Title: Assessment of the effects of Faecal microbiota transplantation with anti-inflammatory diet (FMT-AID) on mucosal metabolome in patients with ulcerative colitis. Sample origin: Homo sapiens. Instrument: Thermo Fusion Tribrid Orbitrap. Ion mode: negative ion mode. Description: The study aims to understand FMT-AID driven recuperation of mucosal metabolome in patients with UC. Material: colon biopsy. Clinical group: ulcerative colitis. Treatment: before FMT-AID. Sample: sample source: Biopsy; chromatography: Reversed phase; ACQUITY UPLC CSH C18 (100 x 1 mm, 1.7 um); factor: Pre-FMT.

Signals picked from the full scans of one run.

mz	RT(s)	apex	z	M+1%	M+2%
431.0370	73	9.9e4	-	-	-
404.0277	73	8.7e4	-	-	-
230.0155	73	8.7e4	-	-	-
194.9011	73	6.8e4	-	-	-
514.0730	73	6.3e4	-	-	-
371.0157	73	6.1e4	-	-	-
134.8971	73	5.5e4	-	-	-
442.0042	73	5.2e4	-	-	-
326.9803	73	4.7e4	-	-	-
456.9255	73	4.3e4	-	-	-
198.8933	73	4.0e4	-	-	-
96.9669	73	3.9e4	-	-	-
394.9921	73	3.1e4	-	-	-
459.0322	73	2.9e4	-	-	-
208.9624	74	1.3e5	-	-	-
199.0012	74	7.7e4	-	-	-
171.9470	74	5.4e4	-	-	-
294.8722	74	3.8e4	-	-	-
392.0068	74	3.6e4	-	-	-
164.9571	74	3.1e4	-	-	-
126.9982	76	2.4e5	-	-	-
114.0245	76	2.1e5	-	-	-
208.9835	76	1.5e5	-	-	-
307.0485	76	1.3e5	-	-	-
146.9831	76	1.2e5	-	-	-
621.9909	76	1.2e5	-	-	-
194.9873	76	1.1e5	-	-	-
613.1620	76	1.0e5	-	-	-
388.0594	76	9.7e4	-	-	-
664.0852	76	8.8e4	-	-	-
629.1301	76	8.7e4	-	-	-
306.0876	76	8.5e4	-	-	-
292.9646	76	8.3e4	-	-	-
89.0206	76	8.3e4	-	-	-
272.0894	76	7.8e4	-	-	-
275.8901	76	7.6e4	-	-	-
160.0300	76	6.6e4	-	-	-
199.7995	76	6.3e4	-	-	-
137.8737	76	5.5e4	-	-	-
134.8963	76	5.5e4	-	-	-
